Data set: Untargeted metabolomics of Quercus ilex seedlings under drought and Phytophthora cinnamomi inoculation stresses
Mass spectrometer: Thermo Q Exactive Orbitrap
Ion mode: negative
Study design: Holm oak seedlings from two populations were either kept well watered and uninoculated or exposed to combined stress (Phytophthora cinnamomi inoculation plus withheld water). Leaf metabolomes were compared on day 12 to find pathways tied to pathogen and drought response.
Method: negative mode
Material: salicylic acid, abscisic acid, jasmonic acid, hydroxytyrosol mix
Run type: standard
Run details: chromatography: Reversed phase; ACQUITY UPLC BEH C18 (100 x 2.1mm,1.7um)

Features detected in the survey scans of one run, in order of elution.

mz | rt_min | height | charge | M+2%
327.9669 | 5.93 | 8.0e5 | - | -
287.9123 | 5.93 | 7.7e5 | - | -
365.0247 | 5.93 | 7.1e5 | - | -
349.9336 | 5.93 | 7.0e5 | - | -
276.9417 | 5.93 | 6.6e5 | - | -
408.9734 | 5.93 | 5.4e5 | - | -
179.0122 | 5.93 | 5.2e5 | - | -
290.9574 | 5.93 | 5.2e5 | - | -
334.9693 | 5.93 | 5.0e5 | - | -
267.9673 | 5.93 | 4.8e5 | - | -
159.0061 | 5.93 | 4.8e5 | - | -
416.9964 | 5.93 | 4.1e5 | - | -
191.9518 | 5.93 | 4.0e5 | - | -
318.9532 | 5.93 | 3.8e5 | - | -
331.9287 | 5.93 | 2.7e5 | - | -
238.9491 | 5.93 | 2.6e5 | - | -
354.9598 | 5.93 | 2.6e5 | - | -
423.8870 | 5.93 | 2.1e5 | - | -
244.9568 | 5.93 | 2.1e5 | - | -
314.9414 | 5.93 | 1.9e5 | - | -
288.9637 | 5.93 | 1.9e5 | - | -
265.9521 | 5.93 | 1.7e5 | - | -
270.9892 | 5.93 | 1.5e5 | - | -
356.9080 | 5.93 | 1.5e5 | - | -
262.9700 | 5.93 | 1.5e5 | - | -
372.9235 | 5.93 | 1.5e5 | - | -
253.9517 | 5.93 | 1.5e5 | - | -
346.9519 | 5.93 | 1.3e5 | - | -
240.9435 | 5.93 | 1.2e5 | - | -
485.9085 | 5.93 | 9.9e4 | - | -
470.9441 | 5.93 | 9.2e4 | - | -
172.0230 | 5.93 | 8.3e4 | - | -
113.5537 | 5.95 | 5.2e5 | - | -
271.9177 | 5.95 | 2.0e5 | - | -
402.9564 | 5.95 | 1.5e5 | - | -
91.4599 | 5.95 | 1.3e5 | - | -
316.9386 | 5.95 | 9.0e4 | - | -
310.8793 | 5.95 | 8.6e4 | - | -
164.0352 | 5.95 | 8.5e4 | - | -
92.0252 | 5.95 | 8.4e4 | - | -
